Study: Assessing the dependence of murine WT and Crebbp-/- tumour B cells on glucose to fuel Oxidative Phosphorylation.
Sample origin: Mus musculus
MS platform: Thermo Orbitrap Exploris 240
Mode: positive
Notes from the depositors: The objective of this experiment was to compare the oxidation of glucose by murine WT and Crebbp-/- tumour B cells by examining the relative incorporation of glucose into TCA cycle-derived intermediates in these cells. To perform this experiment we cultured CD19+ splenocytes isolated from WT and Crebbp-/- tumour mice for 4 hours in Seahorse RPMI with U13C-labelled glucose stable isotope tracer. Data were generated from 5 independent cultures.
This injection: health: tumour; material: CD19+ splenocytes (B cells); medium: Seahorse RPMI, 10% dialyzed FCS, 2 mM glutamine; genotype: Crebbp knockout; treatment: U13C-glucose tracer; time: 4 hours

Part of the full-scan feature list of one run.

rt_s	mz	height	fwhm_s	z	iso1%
1221	194.085	5.4e5	6	-	-
1221	98.071	4.4e5	9	-	-
1221	119.082	3.8e5	8	-	-
1221	101.071	1.8e5	8	-	-
1221	124.087	1.5e5	6	-	-
1221	100.077	1.4e5	8	-	-
1221	87.055	5.8e4	10	-	-
1221	110.071	8.9e4	9	-	-
1221	76.039	5.5e4	9	-	-
1223	125.082	1.0e5	6	-	-
1223	172.072	8.8e4	12	-	-
1223	115.087	6.4e4	6	-	-
1223	144.077	5.2e4	6	-	-
1228	104.071	1.2e6	10	-	-
1228	195.123	7.9e4	31	-	-
1234	85.076	1.1e6	3	-	-
1234	103.087	5.4e5	3	-	-
1234	98.071	5.2e5	4	-	-
1234	124.087	1.7e5	5	-	-
1234	212.088	7.7e4	15	-	-
1235	104.071	1.2e6	7	-	-
1235	162.111	4.1e5	195	-	-
1239	194.085	5.5e5	9	-	-
1239	195.123	8.8e4	30	-	-
1243	98.071	7.8e5	4	-	-
1243	103.087	6.5e5	3	-	-
1243	124.087	3.4e5	4	-	-
1243	101.071	2.0e5	4	-	-
1243	110.071	1.2e5	7	-	-
1243	122.071	1.0e5	8	-	-
1243	97.076	6.9e4	6	-	-
1243	125.082	6.8e4	13	-	-
1243	172.072	5.7e4	6	-	-
1243	115.087	5.5e4	6	-	-
1245	151.123	1.9e5	104	-	-
1248	212.089	8.5e4	27	-	-
1249	103.087	4.6e5	4	-	-
1250	137.107	4.9e5	104	1	10
1254	212.100	1.5e5	15	-	-
1255	172.072	9.2e4	8	-	-
1257	85.076	9.3e5	3	-	-
1260	194.085	5.8e5	16	-	-
1260	110.071	1.3e5	8	-	-
1260	122.071	1.1e5	7	-	-
1260	125.082	8.9e4	5	-	-
1260	97.076	5.2e4	11	-	-
1261	103.087	6.3e5	5	-	-
1261	98.071	3.7e5	5	-	-
1261	119.082	3.0e5	6	-	-
1261	124.087	2.1e5	5	-	-
1261	101.071	1.6e5	8	-	-
1261	126.103	7.1e4	9	-	-
1261	87.055	5.9e4	9	-	-
1261	76.039	5.3e4	8	-	-
1263	219.174	2.0e5	29	1	17
1271	85.076	6.9e5	5	-	-
1271	103.087	3.6e5	5	-	-
1272	195.123	7.4e4	9	-	-
1273	98.071	3.9e5	5	-	-
1273	124.087	1.5e5	6	-	-
1273	298.347	9.4e4	28	1	22
1275	212.090	1.3e5	10	-	-
1278	212.088	9.9e4	31	-	-
1278	195.123	7.8e4	7	-	-
1279	194.085	6.7e5	22	-	-
1281	85.076	9.3e5	4	-	-
1283	98.071	5.8e5	5	-	-
1283	124.087	2.4e5	5	-	-
1285	85.076	1.2e6	4	-	-
1285	103.087	5.9e5	9	-	-
1285	101.071	1.8e5	8	-	-
1285	110.071	1.0e5	9	-	-
1285	122.071	1.0e5	7	-	-
1285	195.123	7.0e4	7	-	-
1285	97.076	5.8e4	7	-	-
1292	85.076	3.6e5	5	-	-
1292	103.087	2.4e5	5	-	-
1292	124.087	1.3e5	4	-	-
1292	195.123	7.1e4	12	-	-
1295	100.077	1.2e5	7	-	-
1298	194.085	6.7e5	9	-	-
1303	100.077	1.3e5	4	-	-
1307	172.072	6.5e4	9	-	-
1307	215.094	6.1e4	52	-	-
1308	103.087	1.1e6	4	-	-
1308	98.071	7.0e5	4	-	-
1308	124.087	2.9e5	7	-	-
1308	101.071	2.8e5	7	-	-
1308	122.071	1.5e5	9	-	-
1308	126.103	1.3e5	4	-	-
1308	140.082	6.5e4	8	-	-
1308	97.076	6.3e4	6	-	-
1311	195.123	8.2e4	18	-	-
1313	194.085	6.6e5	8	-	-
1316	212.099	2.4e5	4	-	-
1319	85.076	1.8e5	4	-	-
1323	212.089	1.5e5	52	-	-
1323	213.101	5.2e4	68	-	-
1324	195.123	8.4e4	10	-	-
1325	85.076	6.4e5	4	-	-
1325	122.097	5.7e5	161	-	-
1325	103.087	5.0e5	4	-	-
1325	101.071	1.1e5	4	-	-
1325	124.087	9.0e4	5	-	-
1326	146.084	5.6e4	5	-	-
1328	194.085	6.7e5	12	-	-
1331	212.100	2.5e5	10	-	-
1338	194.085	7.0e5	14	-	-
1338	195.123	8.2e4	26	-	-
1340	98.071	8.7e5	4	-	-
1340	95.061	8.2e5	140	-	-
1340	103.087	7.0e5	4	-	-
1340	124.087	3.3e5	4	-	-
1340	101.071	1.4e5	8	-	-
1340	110.071	1.2e5	7	-	-
1340	122.071	1.1e5	4	-	-
1347	215.094	6.7e4	37	-	-
1349	194.085	7.5e5	11	-	-
1352	85.076	3.0e5	4	-	-
1352	212.099	2.5e5	5	-	-
1352	103.087	2.1e5	4	-	-
1353	212.089	1.3e5	31	-	-
1354	172.072	5.9e4	7	-	-
1356	212.101	1.5e5	39	-	-
1357	95.061	7.8e5	17	-	-
1359	195.123	8.1e4	9	-	-
1360	194.085	7.5e5	6	-	-
1360	212.090	1.7e5	14	-	-
1366	194.085	7.8e5	7	-	-
1369	103.087	5.7e5	4	-	-
1369	98.071	3.6e5	4	-	-
1369	124.087	1.4e5	4	-	-
1369	122.071	7.1e4	10	-	-
1378	85.076	8.2e5	4	-	-
1378	103.087	5.2e5	4	-	-
